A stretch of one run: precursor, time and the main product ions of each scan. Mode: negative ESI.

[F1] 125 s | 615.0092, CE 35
104.9987 / 100

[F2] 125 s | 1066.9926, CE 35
111.0080 / 35; 113.0415 / 20
113.8956 / 20; 124.9059 / 28
126.1266 / 26; 154.9978 / 100
183.1461 / 28; 185.1334 / 28
556.9980 / 36; 561.0482 / 34
880.9431 / 39

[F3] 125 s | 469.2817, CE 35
77.0405 / 4; 90.8610 / 5
112.9850 / 15; 125.0962 / 6
166.8607 / 4; 187.0970 / 6
234.1081 / 5; 250.7614 / 4
307.2328 / 5; 333.0718 / 11
336.9641 / 4; 339.1976 / 7
364.2672 / 5; 423.1213 / 10
469.2823 / 100

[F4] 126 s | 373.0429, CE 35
125.0959 / 30; 175.8235 / 31
235.8149 / 28; 305.2141 / 100
357.0129 / 46

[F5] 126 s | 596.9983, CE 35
104.9987 / 63; 146.9090 / 18
205.2202 / 18; 281.2465 / 22
297.2419 / 100; 298.2456 / 28
583.0907 / 19; 588.8267 / 21

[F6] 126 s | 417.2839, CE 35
100.8734 / 93; 124.9166 / 94
253.2055 / 97; 289.9169 / 92
296.7834 / 87; 298.3123 / 100
376.3719 / 90

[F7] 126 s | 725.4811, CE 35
107.0376 / 14; 107.0422 / 11
166.1191 / 14; 176.9428 / 15
180.0202 / 15; 280.1237 / 13
281.2485 / 15; 293.2128 / 21
321.2095 / 15; 362.2064 / 16
461.0779 / 12; 630.8641 / 13
691.2184 / 15; 725.4866 / 100

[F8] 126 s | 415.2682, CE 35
71.0017 / 70; 76.9165 / 83
91.9196 / 77; 254.3031 / 75
293.3472 / 75; 306.0880 / 100
399.7998 / 85

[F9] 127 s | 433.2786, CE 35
68.9948 / 20; 81.9230 / 22
148.9556 / 20; 165.0399 / 72
254.1961 / 20; 277.0803 / 23
295.2266 / 47; 297.2421 / 97
365.2291 / 100; 386.8607 / 24

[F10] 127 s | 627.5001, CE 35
79.0999 / 5; 112.9849 / 6
115.9204 / 6; 130.1736 / 4
193.1724 / 5; 295.2264 / 100
300.9049 / 4; 355.7343 / 4
558.9437 / 5

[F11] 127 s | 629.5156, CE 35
125.8597 / 4; 169.0471 / 4
175.8078 / 4; 192.7936 / 4
203.1895 / 4; 295.2264 / 9
296.2300 / 6; 297.2419 / 100
400.8455 / 4; 610.3139 / 4

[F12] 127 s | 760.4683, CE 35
174.8580 / 2; 283.1089 / 100
338.8817 / 3; 473.2806 / 11
489.2757 / 36; 489.3102 / 4
592.8730 / 3

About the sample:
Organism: Homo sapiens
Acquired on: Obitrap ID-X Tribrid
Material: tibial bone
Decomposition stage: Fresh
Method: HILIC, negative ESI, metabolomics
Clinical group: deceased body donor
Time: 2-10 days (fresh, pre-placement)
Study: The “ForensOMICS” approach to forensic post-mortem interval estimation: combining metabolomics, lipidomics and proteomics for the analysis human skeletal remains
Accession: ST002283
